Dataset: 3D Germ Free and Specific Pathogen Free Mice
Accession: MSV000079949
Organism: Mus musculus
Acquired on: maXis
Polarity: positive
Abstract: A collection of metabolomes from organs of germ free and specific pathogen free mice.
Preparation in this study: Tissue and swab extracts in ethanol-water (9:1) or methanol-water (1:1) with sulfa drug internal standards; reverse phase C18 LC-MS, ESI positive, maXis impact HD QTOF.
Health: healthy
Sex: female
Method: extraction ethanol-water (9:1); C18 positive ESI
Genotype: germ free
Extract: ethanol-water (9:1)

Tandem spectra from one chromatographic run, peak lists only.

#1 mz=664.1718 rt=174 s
177.0408; 10.75 | 184.0990; 11.13 | 231.0466; 14.34 | 259.1107; 15.82 | 288.0687; 14.34 | 293.1006; 16.56 | 306.0844; 11.13 | 437.1504; 100.00
438.1490; 17.05 | 454.1418; 11.25 | 464.1328; 10.88 | 491.1615; 15.33 | 492.1612; 12.61 | 504.1546; 11.87 | 536.1389; 13.22 | 566.1929; 76.12
567.1969; 20.15 | 664.1677; 12.36

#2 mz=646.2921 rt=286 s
137.0999; 15.28 | 155.0145; 15.28 | 184.0786; 49.44 | 193.0451; 13.93 | 436.2624; 15.95 | 462.2625; 16.86 | 463.2735; 15.73 | 481.2780; 20.00
502.7720; 14.83 | 527.9827; 14.38 | 536.2502; 13.93 | 554.2447; 100.00 | 554.2996; 14.16 | 555.2485; 30.79 | 556.2447; 20.68 | 558.2430; 13.93
572.2366; 21.80 | 572.2489; 16.41

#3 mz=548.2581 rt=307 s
95.9490; 8.56 | 104.1117; 13.27 | 163.0779; 8.56 | 168.1142; 9.59 | 171.1015; 8.70 | 184.0763; 100.00 | 209.0850; 9.00 | 223.0615; 11.65
228.9754; 9.44 | 237.1135; 9.59 | 279.1851; 10.33 | 300.9015; 9.14 | 333.1083; 9.88 | 335.1613; 8.70 | 353.1593; 8.40 | 392.1758; 9.14
429.0098; 9.74 | 433.2238; 8.56

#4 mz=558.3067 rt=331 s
86.1033; 9.41 | 98.0781; 8.73 | 104.1131; 31.05 | 125.9753; 8.60 | 128.0878; 8.60 | 146.9866; 9.68 | 184.0758; 100.00 | 185.0824; 9.81
209.0650; 9.95 | 272.0506; 8.73 | 279.2284; 9.00 | 296.8809; 9.27 | 299.2247; 8.47 | 303.1090; 9.14 | 335.1796; 8.60 | 376.0403; 8.87
542.3140; 16.93 | 543.3189; 14.38

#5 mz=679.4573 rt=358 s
93.0815; 14.95 | 151.1141; 14.32 | 161.1379; 16.46 | 170.9976; 14.32 | 184.0763; 19.45 | 228.0859; 12.18 | 233.2057; 12.82 | 323.0275; 12.18
331.2534; 14.75 | 341.1891; 13.67 | 359.0636; 13.04 | 362.1664; 12.82 | 382.2718; 13.04 | 441.1081; 13.67 | 449.1519; 12.82 | 467.1231; 12.82
676.4261; 12.61 | 679.4588; 100.00

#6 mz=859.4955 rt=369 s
197.0786; 7.35 | 197.1400; 7.75 | 200.1010; 8.27 | 317.2070; 8.53 | 351.1934; 7.09 | 359.2541; 8.27 | 373.1869; 9.32 | 387.2823; 9.84
401.0352; 7.09 | 418.0627; 9.19 | 428.3430; 8.27 | 437.1384; 8.53 | 437.1928; 100.00 | 438.1949; 32.54 | 443.2357; 7.35 | 511.1455; 7.35
550.0316; 8.80 | 667.0803; 7.61

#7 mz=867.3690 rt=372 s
184.0851; 8.63 | 185.0811; 5.47 | 308.3120; 16.30 | 423.4126; 5.37 | 436.4574; 5.37 | 445.2764; 6.71 | 449.2449; 5.75 | 453.1657; 100.00
453.2649; 7.86 | 454.1697; 33.28 | 455.1650; 24.26 | 456.1260; 7.39 | 465.1407; 5.37 | 552.1319; 5.94 | 577.1746; 5.56 | 615.1536; 5.56
777.4128; 5.47 | 847.4269; 5.94

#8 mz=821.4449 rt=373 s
120.0935; 5.44 | 157.0653; 5.03 | 195.1191; 5.44 | 363.9734; 5.44 | 402.7730; 4.95 | 407.2375; 13.78 | 408.2536; 7.38 | 409.2588; 4.79
415.1985; 9.08 | 435.2704; 5.27 | 437.1918; 100.00 | 437.2563; 8.84 | 438.1956; 21.25 | 438.2699; 6.16 | 446.2123; 5.19 | 453.1640; 17.03
454.1667; 5.19 | 479.1695; 4.70

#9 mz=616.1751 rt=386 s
124.9423; 7.98 | 142.9563; 4.70 | 184.0778; 7.16 | 253.0569; 5.37 | 277.2158; 6.79 | 311.1175; 4.70 | 337.2724; 5.22 | 431.1000; 5.00
437.7664; 5.29 | 501.1017; 5.07 | 531.2212; 4.92 | 541.8250; 5.00 | 555.1677; 5.22 | 556.1069; 4.85 | 557.1647; 32.67 | 558.1629; 11.26
614.1794; 6.04 | 616.1722; 100.00

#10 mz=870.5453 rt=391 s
86.1060; 4.48 | 146.9872; 11.63 | 184.0748; 10.36 | 337.2727; 5.16 | 361.2726; 3.11 | 483.2477; 25.71 | 484.2509; 5.13 | 542.3199; 100.00
543.3231; 28.78 | 544.3260; 4.88

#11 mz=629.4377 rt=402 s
109.0754; 3.33 | 184.0757; 5.12 | 193.0892; 3.19 | 236.1108; 3.15 | 293.2173; 5.08 | 299.1999; 7.19 | 301.2131; 31.69 | 302.2189; 7.32
303.2247; 3.64 | 317.2056; 8.86 | 319.2228; 53.27 | 320.2268; 14.56 | 333.2035; 100.00 | 334.2074; 24.50 | 335.1895; 10.25 | 336.1849; 4.76
337.2260; 3.23 | 353.2026; 4.45

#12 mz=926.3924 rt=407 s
184.0789; 26.90 | 217.0876; 8.13 | 339.2829; 7.33 | 415.2418; 8.23 | 454.3068; 8.13 | 476.2738; 31.42 | 498.3603; 7.43 | 614.1840; 12.25
614.3422; 9.14 | 616.1741; 100.00 | 617.1769; 38.55 | 618.1707; 8.73 | 839.3167; 7.53 | 906.5453; 7.53 | 922.0129; 45.78 | 923.0209; 33.74
924.0206; 10.85 | 924.5507; 11.24

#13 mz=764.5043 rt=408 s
66.0532; 14.06 | 104.1158; 32.30 | 123.0852; 15.60 | 184.0763; 100.00 | 266.2655; 14.94 | 313.2738; 41.97 | 314.2764; 14.72 | 348.2273; 15.16
391.2396; 36.47 | 393.2440; 26.15 | 454.2952; 41.31 | 496.3377; 25.27 | 515.8024; 14.50 | 518.3173; 29.00 | 519.3203; 22.41 | 573.2557; 13.84
623.5073; 15.38 | 744.4377; 14.72

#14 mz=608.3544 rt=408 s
125.0023; 11.79 | 140.0716; 7.86 | 141.0803; 9.41 | 164.0619; 6.19 | 184.0761; 100.00 | 185.0826; 13.57 | 333.2007; 6.67 | 337.2793; 8.09
339.1400; 7.74 | 339.2938; 11.90 | 341.2087; 6.90 | 350.1775; 6.55 | 357.1868; 7.14 | 369.1951; 7.03 | 383.2366; 6.90 | 429.2902; 8.09
524.1165; 6.55 | 604.3599; 6.43

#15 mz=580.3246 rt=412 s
99.0577; 13.45 | 113.0109; 13.05 | 139.1533; 12.25 | 141.1676; 12.85 | 184.0786; 100.00 | 186.0640; 11.65 | 201.0753; 12.85 | 271.1498; 12.05
281.0916; 13.05 | 315.1896; 22.29 | 332.1913; 11.44 | 397.3023; 18.07 | 411.1136; 15.06 | 438.8527; 13.26 | 439.3031; 43.97 | 442.2907; 13.05
475.2743; 13.45 | 493.1996; 12.25

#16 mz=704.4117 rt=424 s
50.0496; 4.71 | 67.0258; 4.85 | 102.1315; 5.62 | 171.0936; 4.57 | 184.0007; 4.57 | 184.0758; 100.00 | 185.0762; 11.87 | 313.2784; 6.39
317.1734; 5.13 | 333.2019; 10.18 | 345.1880; 4.85 | 365.1788; 8.50 | 367.2911; 6.95 | 387.2080; 6.39 | 388.2076; 7.23 | 393.2626; 21.48
529.4490; 5.13 | 704.4064; 12.78

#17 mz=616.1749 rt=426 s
99.0557; 9.42 | 158.0958; 10.87 | 170.1098; 12.18 | 215.1267; 9.56 | 220.0762; 9.28 | 234.1569; 12.32 | 293.2123; 13.92 | 309.1571; 11.45
317.2092; 11.30 | 334.1651; 9.71 | 345.2327; 10.00 | 466.9858; 9.71 | 479.3362; 13.05 | 543.1491; 10.00 | 557.1654; 20.29 | 558.1597; 21.74
614.1876; 13.77 | 616.1772; 100.00

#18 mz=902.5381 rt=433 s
63.0166; 7.68 | 125.0036; 8.59 | 183.9766; 9.38 | 184.0762; 100.00 | 279.1219; 7.94 | 341.3015; 12.89 | 385.1932; 11.33 | 395.2997; 8.20
497.3387; 8.33 | 537.3929; 8.59 | 608.3045; 8.20 | 663.0101; 8.47 | 748.9619; 9.11 | 882.5123; 8.59 | 886.4747; 11.33 | 886.5435; 8.59
900.5224; 15.23 | 902.5306; 12.63

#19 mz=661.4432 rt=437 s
111.0501; 7.43 | 184.0116; 8.76 | 184.0765; 100.00 | 317.2082; 48.10 | 318.2148; 8.29 | 339.1851; 6.85 | 341.2049; 29.52 | 343.2240; 13.15
344.2244; 7.33 | 349.2314; 10.47 | 365.1343; 16.58 | 365.2061; 19.24 | 366.1534; 9.14 | 366.2090; 10.00 | 366.3170; 7.33 | 367.2220; 18.48
368.2188; 13.05 | 521.3749; 7.90

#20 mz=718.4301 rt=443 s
125.0041; 9.99 | 133.1008; 6.92 | 143.0134; 8.31 | 184.0761; 100.00 | 185.0805; 13.16 | 195.1081; 6.82 | 228.9665; 7.32 | 292.2310; 6.82
325.2609; 8.40 | 349.2444; 6.73 | 373.2356; 6.92 | 398.2222; 7.71 | 438.2033; 6.82 | 533.3427; 7.22 | 623.2609; 6.82 | 659.3475; 12.95
699.5182; 6.73 | 718.4360; 14.64

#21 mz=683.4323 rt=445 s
84.9195; 12.90 | 125.0067; 21.37 | 184.0770; 91.55 | 185.0775; 12.71 | 186.0775; 18.75 | 186.1073; 14.32 | 289.1435; 13.11 | 335.2141; 13.31
337.1660; 12.90 | 373.2336; 17.74 | 402.7330; 12.50 | 425.3330; 19.36 | 527.3204; 13.11 | 586.2533; 12.71 | 623.2855; 11.90 | 646.4026; 13.71
681.4240; 13.31 | 683.4354; 100.00

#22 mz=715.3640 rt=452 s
79.9165; 8.41 | 87.0545; 9.59 | 97.1084; 16.43 | 115.0464; 10.12 | 125.0046; 15.11 | 133.1076; 8.67 | 135.0155; 8.15 | 175.0843; 9.07
184.0764; 100.00 | 289.1805; 9.07 | 339.2019; 8.67 | 341.3018; 11.96 | 398.2434; 8.80 | 455.3333; 57.28 | 455.3818; 11.57 | 456.3371; 20.24
575.3937; 10.12 | 657.3994; 8.41

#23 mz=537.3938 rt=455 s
116.0740; 12.67 | 130.0706; 10.47 | 184.0784; 25.68 | 197.0815; 11.82 | 238.9752; 8.78 | 256.2670; 9.12 | 259.1389; 10.14 | 290.0568; 8.95
306.2317; 9.97 | 323.2134; 8.61 | 339.1984; 9.80 | 342.2094; 11.66 | 369.2014; 8.78 | 375.8784; 9.29 | 437.9203; 8.95 | 460.2617; 11.15
535.2054; 8.45 | 537.3904; 100.00

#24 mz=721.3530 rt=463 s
184.0766; 37.48 | 185.0785; 9.65 | 203.0164; 8.27 | 232.1691; 8.65 | 268.1470; 8.40 | 283.0192; 100.00 | 335.2491; 8.52 | 355.2210; 9.65
394.3049; 8.65 | 395.3081; 8.27 | 399.2452; 10.78 | 439.3386; 17.92 | 440.3404; 12.90 | 461.3252; 10.28 | 462.3251; 15.16 | 479.3363; 11.40
506.1877; 8.40 | 721.3582; 25.93

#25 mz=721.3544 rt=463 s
147.0444; 17.19 | 184.0774; 71.68 | 215.1123; 17.68 | 281.1151; 19.13 | 283.0200; 100.00 | 284.0243; 19.62 | 333.2449; 23.00 | 342.3103; 33.18
383.1809; 21.79 | 421.2395; 22.28 | 439.3458; 19.85 | 440.3494; 18.16 | 455.0782; 29.30 | 461.3231; 58.59 | 462.3261; 20.09 | 537.3885; 18.16
675.4450; 17.19 | 721.3543; 59.81

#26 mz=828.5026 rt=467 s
167.0697; 7.68 | 173.0966; 7.57 | 184.0772; 100.00 | 185.0812; 10.80 | 313.2744; 8.24 | 340.2906; 11.58 | 483.2643; 7.46 | 538.7066; 7.68
685.5018; 10.47 | 705.4510; 8.13 | 770.4233; 9.80 | 810.5135; 12.47 | 810.5765; 7.90 | 811.4847; 8.69 | 811.7145; 8.13 | 812.5424; 9.91
826.4813; 9.36 | 828.5116; 17.15

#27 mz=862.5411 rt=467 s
121.9829; 5.97 | 155.9638; 5.35 | 163.1543; 5.35 | 184.0768; 100.00 | 185.0805; 8.56 | 283.2756; 5.79 | 318.1448; 5.17 | 321.2583; 6.77
345.2388; 6.24 | 347.2195; 9.80 | 537.3895; 27.00 | 538.4042; 7.49 | 539.4053; 7.67 | 719.4210; 5.35 | 749.4579; 5.44 | 842.5206; 5.53
860.5191; 16.31 | 862.5358; 7.04

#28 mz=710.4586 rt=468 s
97.0327; 7.81 | 111.0837; 7.68 | 137.0698; 7.68 | 137.1349; 8.33 | 155.0170; 8.47 | 173.0103; 7.42 | 184.0756; 100.00 | 343.2267; 7.94
348.6839; 8.59 | 381.2513; 8.20 | 391.9087; 7.81 | 451.3567; 8.07 | 483.1639; 7.55 | 523.4025; 8.59 | 660.4211; 17.97 | 661.2922; 7.68
661.4184; 21.48 | 676.3650; 8.07

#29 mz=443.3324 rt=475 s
95.1078; 6.66 | 144.9858; 8.24 | 184.0764; 10.30 | 208.1261; 10.94 | 220.2147; 10.78 | 225.0460; 8.08 | 241.0723; 7.60 | 266.0934; 8.87
267.1710; 6.97 | 277.2156; 6.66 | 309.0801; 8.24 | 309.1640; 7.45 | 342.2069; 6.66 | 380.8468; 10.46 | 396.2448; 7.13 | 419.2422; 7.29
441.3001; 6.97 | 443.3323; 100.00

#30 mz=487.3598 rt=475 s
121.1041; 11.53 | 123.0476; 8.75 | 124.9422; 11.33 | 184.0763; 9.54 | 200.1095; 13.72 | 201.1568; 12.93 | 215.1062; 10.93 | 291.1750; 9.34
298.2798; 14.11 | 301.0567; 15.11 | 331.1955; 9.34 | 358.2429; 11.93 | 359.1313; 10.34 | 409.4665; 9.14 | 426.2762; 10.53 | 427.2494; 11.13
445.5110; 10.93 | 487.3574; 100.00

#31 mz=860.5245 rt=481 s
125.0067; 6.59 | 184.0755; 100.00 | 333.2392; 7.05 | 339.2946; 6.59 | 343.1344; 6.22 | 347.2192; 17.35 | 347.2559; 7.14 | 374.1693; 6.22
471.1576; 6.22 | 478.3279; 12.24 | 537.3986; 15.39 | 626.4957; 6.30 | 673.5166; 9.37 | 824.5125; 9.55 | 829.9267; 6.40 | 842.5301; 8.91
856.5652; 6.40 | 860.5281; 10.85

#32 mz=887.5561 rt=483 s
173.0050; 10.90 | 184.0774; 100.00 | 263.1461; 9.66 | 341.3126; 14.64 | 342.3091; 10.90 | 373.2766; 13.24 | 377.2624; 12.93 | 415.1014; 9.81
524.3668; 10.44 | 537.3941; 68.21 | 537.9962; 9.81 | 627.5333; 69.78 | 628.5345; 22.90 | 628.6629; 9.66 | 832.5255; 9.66 | 850.5663; 9.66
884.5186; 21.66 | 885.5291; 20.56

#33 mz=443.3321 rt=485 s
95.0943; 13.33 | 107.0547; 11.55 | 122.0751; 10.44 | 133.0687; 11.33 | 142.9848; 10.89 | 181.0310; 10.67 | 181.9521; 11.78 | 184.0819; 12.22
217.0377; 11.33 | 233.0056; 15.11 | 253.0127; 11.33 | 255.1006; 15.55 | 278.1599; 10.89 | 285.0413; 15.78 | 290.2567; 12.00 | 349.2704; 12.22
405.2783; 10.67 | 443.3319; 100.00

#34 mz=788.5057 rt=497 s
98.1083; 7.68 | 125.0039; 15.37 | 163.8325; 7.34 | 164.0106; 8.03 | 173.0177; 7.80 | 184.0748; 100.00 | 185.0742; 7.68 | 265.1439; 7.23
331.2183; 12.16 | 369.1906; 7.57 | 537.3405; 8.48 | 537.3913; 14.90 | 588.4748; 7.80 | 594.3677; 7.57 | 603.5552; 8.83 | 606.5527; 7.68
649.4959; 11.01 | 788.5023; 16.28

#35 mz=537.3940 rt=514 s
89.0118; 2.25 | 89.0707; 2.75 | 95.0942; 2.43 | 97.1129; 2.07 | 113.1482; 2.07 | 144.0253; 1.97 | 171.1016; 2.00 | 181.8368; 2.43
214.1278; 2.22 | 230.0897; 2.29 | 242.2775; 2.07 | 270.7112; 2.22 | 323.1097; 2.07 | 369.2120; 2.29 | 383.4699; 2.00 | 394.4624; 2.89
467.2263; 2.50 | 537.3945; 100.00

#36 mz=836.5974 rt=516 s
104.1168; 7.50 | 125.0050; 5.24 | 141.9976; 4.39 | 146.9887; 5.79 | 184.0756; 100.00 | 185.0849; 9.75 | 207.9913; 4.33 | 270.1390; 4.51
537.3939; 11.83 | 538.3943; 4.51 | 651.6752; 4.21 | 719.5132; 5.30 | 792.4821; 4.51 | 800.5750; 4.57 | 818.5789; 7.26 | 820.5407; 5.61
834.5983; 6.10 | 836.5949; 15.67

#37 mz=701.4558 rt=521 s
85.0514; 13.60 | 93.0451; 18.86 | 109.1065; 20.18 | 124.0927; 16.22 | 184.0768; 100.00 | 185.0791; 13.16 | 335.1431; 13.82 | 359.7004; 13.16
361.2553; 14.70 | 362.1703; 14.04 | 377.2863; 13.38 | 379.2772; 20.62 | 391.2425; 24.12 | 517.3943; 19.08 | 518.3886; 16.22 | 563.3513; 22.14
641.3770; 18.20 | 701.4509; 87.06

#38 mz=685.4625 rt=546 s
103.0497; 9.24 | 175.1397; 10.42 | 183.0584; 9.75 | 184.0770; 27.39 | 213.0153; 11.77 | 225.0790; 10.59 | 229.0567; 9.41 | 301.0775; 8.91
312.0684; 9.24 | 346.1530; 11.26 | 347.2560; 9.41 | 349.2220; 9.24 | 389.2290; 9.24 | 537.3791; 9.08 | 545.3658; 12.10 | 549.3188; 9.24
683.4484; 11.43 | 685.4672; 100.00

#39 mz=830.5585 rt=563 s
125.0111; 5.37 | 146.9869; 4.06 | 184.0756; 100.00 | 184.1107; 9.23 | 184.2139; 4.20 | 185.0810; 8.54 | 192.1428; 4.34 | 279.1949; 4.34
348.9209; 4.41 | 353.2825; 4.27 | 385.0283; 4.06 | 447.3421; 4.06 | 649.4951; 5.44 | 651.5535; 4.27 | 773.5099; 6.34 | 826.5964; 4.20
828.5320; 8.61 | 830.5569; 10.88

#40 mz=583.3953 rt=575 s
70.9997; 5.40 | 124.0906; 7.23 | 159.0495; 5.50 | 177.1261; 7.23 | 195.1052; 6.56 | 215.1059; 100.00 | 216.1094; 12.44 | 233.1111; 6.65
260.1287; 6.08 | 263.1274; 24.50 | 264.1276; 8.48 | 283.2721; 10.51 | 301.1374; 6.85 | 311.2964; 6.27 | 343.1823; 8.29 | 358.2084; 5.59
581.3781; 9.26 | 581.4518; 5.88

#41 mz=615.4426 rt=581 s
121.0690; 12.92 | 161.0157; 12.44 | 195.1051; 16.20 | 207.1179; 13.15 | 215.1207; 16.20 | 220.0465; 13.38 | 227.1502; 14.32 | 233.1753; 11.97
285.0712; 15.03 | 308.1581; 12.21 | 312.3000; 14.55 | 313.9180; 17.14 | 373.2660; 15.03 | 389.2445; 11.97 | 415.2386; 11.97 | 423.3631; 12.92
513.3634; 13.38 | 615.4376; 100.00

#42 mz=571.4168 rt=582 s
97.0717; 10.03 | 97.1078; 10.38 | 113.0678; 10.71 | 131.0562; 11.05 | 133.1076; 11.05 | 139.0734; 10.55 | 161.1015; 13.61 | 171.2081; 9.69
184.8970; 9.86 | 367.2113; 10.03 | 381.0912; 9.36 | 425.2220; 10.55 | 443.3235; 10.88 | 445.3893; 9.69 | 465.2859; 10.03 | 568.8611; 11.40
569.4003; 9.69 | 571.4125; 100.00

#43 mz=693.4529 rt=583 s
115.1038; 8.56 | 132.1302; 8.56 | 161.1368; 9.57 | 194.1263; 7.56 | 211.0918; 9.95 | 220.1528; 7.56 | 249.1058; 8.44 | 285.1217; 8.06
329.1620; 8.81 | 437.2125; 15.37 | 438.2072; 8.31 | 442.3197; 8.56 | 505.3455; 17.50 | 565.2733; 8.18 | 674.8142; 7.68 | 690.4929; 10.58
691.3664; 8.56 | 693.4514; 100.00

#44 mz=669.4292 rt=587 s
87.0514; 42.36 | 110.0784; 8.94 | 201.1244; 12.10 | 203.1261; 12.51 | 217.0555; 9.77 | 227.1344; 8.94 | 229.1463; 11.97 | 246.1203; 9.49
258.1642; 10.59 | 291.2399; 8.80 | 319.2095; 17.33 | 362.1746; 9.08 | 457.2734; 9.22 | 503.3386; 10.18 | 515.8264; 9.63 | 667.3903; 13.62
667.4491; 13.06 | 669.4275; 100.00

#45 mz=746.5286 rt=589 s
87.0632; 13.16 | 113.0638; 13.95 | 118.1019; 18.66 | 175.1422; 14.73 | 184.0763; 31.03 | 185.0840; 13.35 | 186.1330; 15.52 | 215.1503; 14.34
233.1764; 16.50 | 243.0520; 13.76 | 385.2711; 20.04 | 447.3010; 13.35 | 506.3311; 13.35 | 542.7006; 13.56 | 563.3878; 13.56 | 603.5324; 100.00
604.5353; 46.36 | 744.5602; 26.71

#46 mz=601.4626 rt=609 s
80.9557; 12.84 | 85.1083; 12.42 | 195.0634; 13.24 | 204.1194; 13.66 | 223.2010; 13.45 | 249.0756; 11.80 | 280.8782; 10.97 | 284.2127; 10.77
329.1511; 10.97 | 368.9008; 11.18 | 375.2080; 10.35 | 387.2862; 13.05 | 487.1870; 12.84 | 528.4390; 12.84 | 556.4323; 12.42 | 563.3843; 12.84
599.3121; 13.05 | 601.4631; 100.00

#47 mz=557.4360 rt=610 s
105.0181; 6.08 | 138.0673; 7.53 | 177.0255; 7.65 | 251.1252; 5.47 | 301.2602; 7.90 | 311.2856; 6.81 | 324.0750; 5.71 | 329.1295; 5.59
329.3495; 6.93 | 331.1448; 5.95 | 353.0472; 7.17 | 357.1488; 5.83 | 419.1934; 8.39 | 427.4425; 7.05 | 514.5035; 6.20 | 522.0019; 5.71
555.5323; 5.59 | 557.4339; 100.00

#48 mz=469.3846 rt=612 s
152.1496; 10.59 | 155.0837; 9.34 | 159.0119; 7.90 | 181.0497; 7.36 | 256.9072; 7.90 | 316.7882; 9.34 | 323.2350; 7.72 | 344.2364; 11.31
385.1770; 11.13 | 391.2514; 7.72 | 423.3349; 10.41 | 431.2777; 7.90 | 442.3535; 7.36 | 459.6779; 10.77 | 466.5265; 10.05 | 467.3641; 8.08
467.5490; 8.98 | 469.3855; 100.00

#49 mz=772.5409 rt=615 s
81.0809; 15.71 | 87.0518; 13.62 | 109.0802; 31.64 | 115.0803; 23.33 | 138.1420; 16.86 | 165.1327; 15.93 | 184.0762; 100.00 | 185.1160; 13.62
257.1521; 15.48 | 367.2339; 15.01 | 409.2651; 14.09 | 434.3413; 14.78 | 559.4698; 14.78 | 607.3909; 14.55 | 627.5341; 14.78 | 756.5486; 32.32
769.9528; 15.01 | 772.5518; 33.50

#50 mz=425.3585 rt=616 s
123.1226; 20.59 | 127.0928; 19.25 | 158.1156; 12.83 | 174.9922; 14.44 | 175.0133; 13.64 | 184.8868; 12.83 | 213.1195; 12.56 | 237.1440; 11.50
248.9752; 14.98 | 292.8018; 10.69 | 297.1273; 17.65 | 357.1750; 11.23 | 377.2243; 10.69 | 379.3623; 16.04 | 387.1296; 11.77 | 423.2321; 12.56
423.2607; 12.56 | 425.3575; 100.00

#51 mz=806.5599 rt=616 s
104.1156; 12.29 | 108.0894; 15.89 | 141.1037; 11.87 | 146.9839; 11.65 | 150.1115; 12.93 | 177.1127; 11.44 | 184.0439; 14.40 | 184.0769; 100.00
197.1399; 14.62 | 200.1150; 13.98 | 261.1714; 13.13 | 451.2184; 11.87 | 473.2218; 11.44 | 551.9491; 15.47 | 569.3115; 13.56 | 621.4794; 12.71
746.4829; 17.37 | 806.5532; 13.98

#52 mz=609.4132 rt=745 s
158.9693; 12.10 | 177.0363; 13.40 | 207.1868; 12.66 | 241.2701; 11.92 | 263.2866; 13.40 | 271.1270; 11.73 | 273.0681; 11.73 | 282.3166; 100.00
282.3520; 11.36 | 283.3152; 18.07 | 299.3075; 13.40 | 311.3036; 11.92 | 341.3253; 11.55 | 357.1546; 12.66 | 369.1952; 17.13 | 458.3067; 11.36
520.5815; 26.25 | 609.4137; 72.07

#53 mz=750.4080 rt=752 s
158.9668; 18.76 | 204.1367; 18.29 | 226.9526; 14.01 | 242.2066; 13.31 | 276.0786; 13.06 | 317.0182; 14.72 | 319.2057; 15.92 | 330.2777; 14.97
356.2220; 13.31 | 428.2695; 13.06 | 443.1190; 13.31 | 449.8098; 16.15 | 484.1911; 13.06 | 659.8259; 12.83 | 709.3804; 100.00 | 710.3784; 44.19
711.3780; 47.27 | 712.3789; 15.44

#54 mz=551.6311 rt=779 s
135.0076; 20.95 | 161.0184; 28.06 | 179.1051; 22.92 | 215.1034; 22.92 | 232.0417; 24.91 | 242.2811; 20.95 | 248.9974; 22.14 | 270.2406; 22.92
281.0183; 26.09 | 315.1980; 26.47 | 330.9932; 22.53 | 331.1849; 21.74 | 348.9658; 21.74 | 361.2140; 23.32 | 417.3358; 21.35 | 480.2274; 28.87
481.8143; 25.69 | 551.6282; 100.00

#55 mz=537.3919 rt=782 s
132.9951; 13.64 | 134.0240; 13.13 | 162.0539; 12.88 | 176.0692; 12.12 | 186.0691; 12.37 | 191.0284; 13.38 | 195.0966; 12.37 | 256.2584; 13.89
279.0818; 12.37 | 284.9133; 20.20 | 287.2129; 12.37 | 299.3104; 13.13 | 311.2982; 15.41 | 371.1633; 23.74 | 471.3359; 22.73 | 483.2985; 16.92
535.3238; 13.13 | 537.3906; 100.00

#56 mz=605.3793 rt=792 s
90.9849; 6.99 | 132.9882; 4.01 | 163.0041; 4.01 | 200.9529; 6.92 | 242.9243; 5.43 | 252.8794; 4.09 | 264.9918; 3.78 | 282.3189; 5.98
285.1046; 4.09 | 308.8003; 5.19 | 393.2705; 4.56 | 436.8636; 4.56 | 537.3929; 100.00 | 538.3909; 37.11 | 538.4701; 4.40 | 539.3983; 10.22
602.4250; 5.27 | 603.3981; 5.35

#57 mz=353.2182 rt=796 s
119.9846; 15.15 | 124.0929; 25.61 | 132.0686; 11.36 | 138.0955; 11.36 | 148.0908; 77.73 | 149.0782; 16.26 | 149.1124; 12.70 | 150.1043; 13.59
157.0753; 12.92 | 173.0861; 10.69 | 203.1127; 12.47 | 213.1111; 12.70 | 213.1372; 10.91 | 225.0373; 10.91 | 228.1552; 10.25 | 230.1412; 100.00
231.1433; 21.39 | 233.1543; 13.13

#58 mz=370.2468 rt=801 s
107.0642; 12.95 | 124.0930; 100.00 | 125.1004; 16.77 | 141.0050; 13.16 | 148.0938; 22.29 | 149.0884; 14.01 | 184.9084; 14.44 | 198.8719; 11.46
230.1438; 12.32 | 254.1405; 11.04 | 256.0641; 12.74 | 268.2613; 26.54 | 273.1934; 13.38 | 313.1787; 11.68 | 324.3262; 15.08 | 325.3291; 20.17
350.1224; 11.68 | 368.4197; 19.96

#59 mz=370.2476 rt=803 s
107.0671; 10.10 | 124.0930; 100.00 | 125.0891; 10.10 | 148.0924; 13.98 | 172.0913; 11.85 | 192.9044; 12.82 | 198.0652; 10.10 | 198.9390; 11.07
208.9963; 9.71 | 232.1268; 11.85 | 236.8845; 10.29 | 254.9612; 12.62 | 268.2634; 17.68 | 282.1594; 10.10 | 313.1759; 18.44 | 318.9042; 11.07
324.3309; 10.68 | 325.8423; 11.07
